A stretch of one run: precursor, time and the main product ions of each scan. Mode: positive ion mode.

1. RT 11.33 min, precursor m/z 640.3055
573.3192 393
570.3162 567
569.3162 999
553.2925 386
504.9290 370
430.8967 386
401.9283 425
372.1585 393
226.9514 567
216.9140 386
216.0970 480
140.0818 378
136.1108 409
122.1021 441

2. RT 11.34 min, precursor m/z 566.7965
564.6437 132
564.6019 162
550.9461 143
547.9651 123
530.5322 166
498.8996 151
431.9161 160
430.9102 469
363.9392 162
362.9249 513
294.9401 268
265.9622 130
226.9525 999
158.9635 352

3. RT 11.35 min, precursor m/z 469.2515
467.5340 251
467.3276 310
467.2354 315
466.5368 256
463.2561 221
427.2945 221
402.3647 217
399.2410 271
329.1581 236
265.9636 999
242.2869 212
185.0438 261
172.1180 212
129.9851 310

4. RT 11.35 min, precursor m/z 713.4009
713.4061 453
711.6732 340
711.6058 340
711.4370 999
694.7422 326
694.2440 333
546.7453 340
494.5883 347
420.8275 326
393.9026 354
362.9318 482
266.0383 319
226.9511 900
183.0970 319

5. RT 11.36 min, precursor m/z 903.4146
901.5406 884
770.8515 336
702.8669 385
661.2990 334
607.2863 274
606.2834 500
575.2614 476
521.2491 317
520.2431 488
505.2181 280
460.2287 301
430.9183 268
362.9273 299
226.9529 999

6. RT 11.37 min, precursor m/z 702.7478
700.6215 118
665.9296 96
632.4952 104
566.8857 305
498.9071 181
430.9130 999
362.9278 328
294.9451 141
280.3198 96
226.9524 664
219.1745 96
169.0795 105
159.9723 118
158.9655 353

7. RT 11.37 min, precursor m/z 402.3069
400.2815 463
400.2044 333
364.8476 391
327.2368 318
322.8629 412
265.9611 941
232.9888 311
221.9706 326
198.0063 304
197.9774 564
178.0908 347
158.9670 572
150.0930 825
129.9874 999

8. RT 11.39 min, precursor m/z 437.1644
435.2863 999
435.1819 509
434.7610 529
389.8373 490
372.1683 891
371.1599 607
320.8600 901
304.9767 764
300.9654 842
271.1560 509
252.8772 637
236.9975 509
226.9503 833
167.0310 519

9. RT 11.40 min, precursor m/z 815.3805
811.9993 505
787.0764 559
703.7842 505
639.1744 494
540.8935 548
515.8853 548
362.9287 623
294.9263 591
270.9824 655
243.9428 526
226.9504 924
200.9501 752
177.1651 623
158.9686 999

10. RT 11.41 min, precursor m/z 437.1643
435.1973 365
434.2853 396
371.1580 999
354.9631 404
320.8623 634
304.9765 357
302.9848 365
226.9554 404
219.9587 396
214.2495 373
184.8911 333
143.0515 333
130.0073 349
129.9892 341

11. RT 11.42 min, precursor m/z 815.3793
813.7083 352
813.5289 314
745.4750 295
678.4257 339
664.8920 333
529.0403 346
430.9041 301
425.1539 320
368.8840 320
362.9323 415
265.9637 364
243.9440 320
226.9530 999
158.9678 333

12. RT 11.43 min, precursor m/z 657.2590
655.6076 671
655.3676 756
642.4335 685
568.3373 728
546.4197 628
519.2217 756
442.3081 628
415.2448 742
362.9376 728
352.8982 999
300.9651 728
270.9887 799
252.8726 628
209.0381 614

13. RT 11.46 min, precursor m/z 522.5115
520.5754 999
503.3050 377
485.7984 734
455.3102 642
442.2977 509
438.4040 397
433.2353 404
388.8487 490
320.8630 450
270.3159 629
264.2756 390
199.1224 390
184.8843 476
158.9620 423

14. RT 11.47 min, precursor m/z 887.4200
885.5488 999
825.5267 148
593.2744 160
577.2719 158
576.2687 179
575.2647 580
547.2650 115
516.2510 156
515.2427 217
487.2546 112
474.2393 98
473.2354 201
430.9168 145
226.9518 218

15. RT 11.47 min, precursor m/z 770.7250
767.5284 194
702.8459 162
634.8813 320
566.8896 477
566.2426 150
499.9038 135
498.9019 450
494.5648 148
431.9084 239
430.9114 332
362.9254 327
226.9512 999
158.9650 482
116.9983 145

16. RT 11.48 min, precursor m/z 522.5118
520.5822 500
519.5628 881
488.3311 430
485.3056 479
464.5177 763
456.3161 555
455.3857 472
455.3107 763
455.2707 500
436.4807 555
323.9355 472
320.8712 555
270.3108 507
226.9564 999

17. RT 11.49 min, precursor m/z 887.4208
885.5472 838
869.5544 139
826.5333 144
593.2709 190
576.2641 648
575.2623 999
547.2652 216
516.2444 357
515.2419 680
487.2430 133
474.2402 191
473.2308 385
460.2157 133
459.2189 238

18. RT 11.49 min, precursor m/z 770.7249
760.5513 171
702.8755 182
663.8284 140
566.8847 356
498.9010 903
494.5733 281
431.9879 149
430.9122 685
401.9767 152
362.9236 399
360.8091 135
226.9499 999
158.9617 328
150.8794 149

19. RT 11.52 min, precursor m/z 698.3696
696.6576 123
696.5526 97
696.4980 124
566.9615 90
566.8836 220
457.2648 97
430.9151 274
397.2271 90
362.9254 273
312.2982 93
311.2951 119
251.2431 88
226.9517 999
158.9632 223

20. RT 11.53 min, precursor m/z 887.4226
885.5532 652
870.5584 130
869.5584 87
577.2675 167
576.2684 292
575.2654 999
547.2682 131
516.2490 266
515.2450 608
488.2528 96
487.2433 184
474.2380 80
473.2326 229
459.2151 145

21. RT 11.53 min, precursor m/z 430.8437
429.3137 86
428.3091 116
415.2522 111
397.2243 63
363.3440 84
312.2973 91
311.3072 58
294.9424 53
265.9706 68
228.9711 53
226.9534 999
176.9798 66
158.9637 107
122.0965 58

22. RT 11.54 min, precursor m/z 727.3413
725.4662 276
724.5154 359
724.4511 255
685.4420 999
659.3771 255
657.4167 255
657.3606 281
592.8099 416
430.9190 375
422.8966 250
315.2595 250
226.9533 822
177.1096 307
130.9509 281

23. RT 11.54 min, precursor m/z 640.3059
638.6744 847
573.3291 721
569.3682 734
569.3054 885
401.9361 632
362.9248 645
312.3017 683
306.1285 695
283.2598 708
209.0615 695
162.0203 695
158.9696 999
158.0926 695
157.0958 759

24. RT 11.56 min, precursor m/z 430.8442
429.3185 159
429.1638 72
397.2277 68
362.9213 81
361.1429 57
351.2049 55
347.1625 75
312.3048 64
227.9498 66
226.9510 999
158.9647 216
149.0253 71
141.1639 72
126.8947 55

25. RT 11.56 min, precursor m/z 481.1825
479.5415 156
479.2299 164
442.2985 384
441.2981 999
432.2828 180
428.0355 176
415.2612 176
395.0096 180
359.0959 176
312.1782 144
256.2706 180
243.1335 188
228.2271 164
166.0858 212

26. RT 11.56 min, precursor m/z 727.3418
686.4510 817
658.3734 487
657.3684 471
618.3255 363
524.8306 471
436.2144 388
430.9101 396
253.8812 413
252.8719 817
250.9439 421
226.9498 999
222.1692 454
184.8896 578
181.0054 396

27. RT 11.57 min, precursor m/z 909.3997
907.5400 160
905.5652 196
838.8215 124
770.8528 189
634.8701 131
575.2755 131
566.8956 240
498.8970 127
495.5721 185
494.5641 999
430.9141 222
362.9309 214
265.9614 189
226.9526 841

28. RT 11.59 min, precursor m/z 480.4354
478.2870 273
463.4832 256
463.2605 262
441.3293 291
441.2939 999
412.2250 291
390.2733 268
306.1663 297
258.2729 262
256.2620 553
229.2370 244
228.2377 529
217.1197 303
160.0804 273

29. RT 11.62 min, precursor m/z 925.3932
921.9946 183
859.5467 157
685.2794 149
683.2818 267
682.2848 140
657.2693 151
598.2368 140
597.2416 164
522.6125 129
495.5696 465
494.5641 999
441.3037 161
294.9398 131
226.9536 330

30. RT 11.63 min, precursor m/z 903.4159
663.3082 131
662.3019 371
661.3014 656
577.2663 138
576.2664 433
575.2626 999
548.2712 198
547.2684 514
520.2397 89
515.2404 129
492.2462 55
487.2473 66
473.2376 98
226.9503 143

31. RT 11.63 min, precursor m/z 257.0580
255.1535 591
240.1638 999
197.1048 917
188.1288 816

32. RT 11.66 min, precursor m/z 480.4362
477.7642 245
477.3162 432
475.6871 307
463.2817 250
451.2211 250
441.2943 515
304.9761 260
303.3067 245
256.2901 250
256.2630 999
228.2337 791
144.0766 744
142.0604 265
141.1297 312

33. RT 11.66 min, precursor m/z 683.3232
681.6342 542
664.5062 500
664.4441 500
529.7997 489
431.0758 468
430.0977 670
362.9270 468
341.0062 882
285.0115 521
243.1238 659
226.9540 851
221.0815 999
165.0100 489
149.0458 542

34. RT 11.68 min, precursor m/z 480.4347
477.5211 329
467.2655 299
443.2964 293
442.2990 472
441.2962 849
421.3869 353
410.6586 305
298.3022 281
284.2950 257
257.2701 514
256.2644 999
229.2309 287
228.2302 371
173.0959 269

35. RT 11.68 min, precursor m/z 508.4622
506.8120 540
506.5602 551
506.5227 938
479.2403 510
442.2955 795
441.3038 581
439.2412 510
437.2373 540
381.1896 673
268.2958 490
256.2643 999
190.9046 469
155.0691 520
129.9896 551

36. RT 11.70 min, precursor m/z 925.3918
922.0060 229
908.5364 202
907.5367 262
859.5406 211
789.9732 216
684.2874 288
683.2839 999
682.2781 469
555.2424 286
541.2342 268
495.5707 233
494.5623 671
430.9096 196
226.9529 403

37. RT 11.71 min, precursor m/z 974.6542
911.5707 138
910.5511 124
909.5603 174
906.8074 90
702.8544 155
634.8896 106
496.5692 193
495.5679 236
494.5663 999
430.9141 330
362.9239 250
265.9702 100
226.9509 353
158.9641 115

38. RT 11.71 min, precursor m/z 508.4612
506.5839 562
469.3171 999
441.2956 624
438.2446 750
437.2303 987
372.1644 612
303.2041 662
289.1184 562
265.9678 587
256.2702 550
254.1389 700
239.9669 575
188.0972 675
147.9102 550

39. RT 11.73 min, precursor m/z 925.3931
922.0027 117
908.5431 115
701.2892 106
684.2828 283
683.2767 999
682.2737 302
597.2449 321
541.2203 119
540.2403 131
539.2397 258
495.5652 302
494.5644 473
430.9183 126
226.9522 157

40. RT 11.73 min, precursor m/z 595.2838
560.8191 251
553.4468 999
525.3456 507
525.2883 907
296.3292 343
294.9333 318
271.9793 277
269.2914 292
256.9634 256
252.8740 266
226.9513 400
187.8730 246
163.1494 266
162.9792 312

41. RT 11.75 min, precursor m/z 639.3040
637.4087 927
636.4182 915
606.4113 614
592.2967 554
583.9039 614
569.3212 987
501.8952 578
495.5840 578
401.9332 662
339.1362 566
310.3028 566
265.9568 999
226.9505 855
143.0631 686

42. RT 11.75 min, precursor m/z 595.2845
555.4566 655
554.4460 596
553.4515 982
526.2926 621
525.2924 957
493.5393 445
294.9416 512
268.2988 646
252.8797 461
232.0929 604
226.9521 999
217.1750 461
184.8920 437
158.9628 696

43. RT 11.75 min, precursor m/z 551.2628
549.2371 411
548.8360 335
508.5392 506
503.3167 370
481.2587 999
449.2911 363
416.9804 411
316.1708 376
282.3141 335
277.1592 363
226.2513 370
199.0854 329
150.1300 445
112.0510 479

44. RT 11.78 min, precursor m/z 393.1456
391.3064 532
391.1911 393
389.9032 415
369.1510 404
284.2949 712
255.9366 372
226.9483 478
218.9236 585
191.0446 425
158.9647 999

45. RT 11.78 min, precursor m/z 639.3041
637.4027 999
591.3041 526
571.3626 580
570.3221 698
569.3120 730
532.2853 494
478.5430 516
430.9189 570
371.1596 709
364.9303 719
295.1855 494
283.2589 806
226.9539 698
64.0908 570

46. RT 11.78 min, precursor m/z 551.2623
549.3723 303
482.2988 470
481.3246 329
481.2591 999
465.2455 445
419.2443 322
287.1444 342
282.3118 290
276.9572 297
254.2822 303
215.0889 342
177.1196 322
171.0567 342
99.9703 412

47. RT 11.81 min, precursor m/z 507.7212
505.3261 429
505.2058 300
504.5016 356
503.4924 276
459.2139 374
439.2321 282
438.2411 558
437.2390 999
436.9411 503
295.1341 270
271.1487 325
270.9872 288
233.9889 288
155.0663 337

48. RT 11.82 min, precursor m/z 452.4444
449.2353 728
385.1986 999
384.2150 757
367.0975 628
351.1900 742
330.3401 871
315.1707 671
269.9971 771
261.1595 728
231.1333 699
227.1657 614
215.9656 643
175.0153 728
150.1303 800

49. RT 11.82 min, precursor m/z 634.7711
632.6401 98
569.3141 157
496.8884 100
430.9149 714
425.3347 85
362.9257 418
362.8468 83
294.9464 90
244.9554 83
226.9512 999
197.9776 97
184.8978 116
159.9747 95
158.9629 257

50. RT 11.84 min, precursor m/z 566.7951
564.6555 129
564.6082 103
547.3415 93
431.9350 117
430.9129 814
377.2443 81
363.9290 165
362.9265 966
294.9384 468
227.9500 102
226.9515 999
166.0882 89
158.9625 472
136.0089 82

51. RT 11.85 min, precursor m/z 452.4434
450.2920 645
449.2790 789
394.1989 596
385.1866 709
320.8666 660
318.9160 580
302.0017 822
257.2535 789
256.3161 999
229.2791 967
228.2767 934
226.9496 612
217.1049 580
155.1385 564

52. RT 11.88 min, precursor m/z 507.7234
505.3138 390
504.8158 367
504.3285 390
473.2036 382
442.2981 343
441.2948 999
437.2280 843
385.1276 429
352.9036 421
286.3087 351
256.2571 336
226.9566 398
188.1346 343
184.1069 359

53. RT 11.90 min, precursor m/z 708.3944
705.4507 141
704.4576 155
687.4693 92
664.4590 353
663.4537 647
607.3860 249
552.3322 209
551.3283 752
497.2763 100
496.2648 350
495.2634 999
439.2002 332
265.9654 90
226.9506 264

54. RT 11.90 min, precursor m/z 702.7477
699.9813 97
663.4454 110
637.4084 105
566.8835 162
498.9026 463
495.2642 181
432.9182 136
430.9114 933
362.9286 461
294.9387 126
226.9507 999
182.9165 94
176.9767 84
158.9637 432

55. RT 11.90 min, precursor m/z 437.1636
435.2805 643
435.2140 999
434.2766 766
396.4105 630
371.1589 807
367.1388 807
320.8593 766
282.3120 725
271.1326 561
258.9543 698
253.9253 671
196.1759 725
184.8840 671
105.9552 547

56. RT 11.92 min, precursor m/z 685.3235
683.4344 999
664.4550 132

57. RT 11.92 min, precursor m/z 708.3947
665.4521 78
664.4543 379
663.4508 571
640.4166 46
607.3901 132
553.3382 61
552.3311 166
551.3259 509
497.2685 93
496.2664 385
495.2656 999
440.2015 58
439.2035 216
383.1379 86

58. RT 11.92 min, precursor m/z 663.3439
651.1940 125
607.3821 491
551.3262 123
497.2843 125
496.2693 215
495.2661 999
440.2063 207
439.2004 853
387.8939 116
383.1394 377
362.9177 286
311.2993 123
226.9500 138
158.9639 284

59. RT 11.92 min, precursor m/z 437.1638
435.2333 719
435.2042 649
435.1046 719
407.2734 649
399.2208 999
397.2072 912
374.2696 771
371.1652 666
346.8394 929
309.1540 614
260.1212 614
258.1226 684
252.8711 719
184.8870 631

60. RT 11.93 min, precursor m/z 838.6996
771.4868 101
770.8530 108
702.8583 241
685.4329 93
634.8751 83
566.8871 377
537.9137 90
430.9110 133
362.9235 171
294.9362 128
226.9512 504
176.1483 97
173.0781 999
158.9699 143

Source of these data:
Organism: Cyanobacteria
MS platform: maXis
Preparation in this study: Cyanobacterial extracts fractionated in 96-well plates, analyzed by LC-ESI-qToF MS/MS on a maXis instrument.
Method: LC-ESI-qToF MS/MS, maXis
Dataset: Cyanobacteria
Accession: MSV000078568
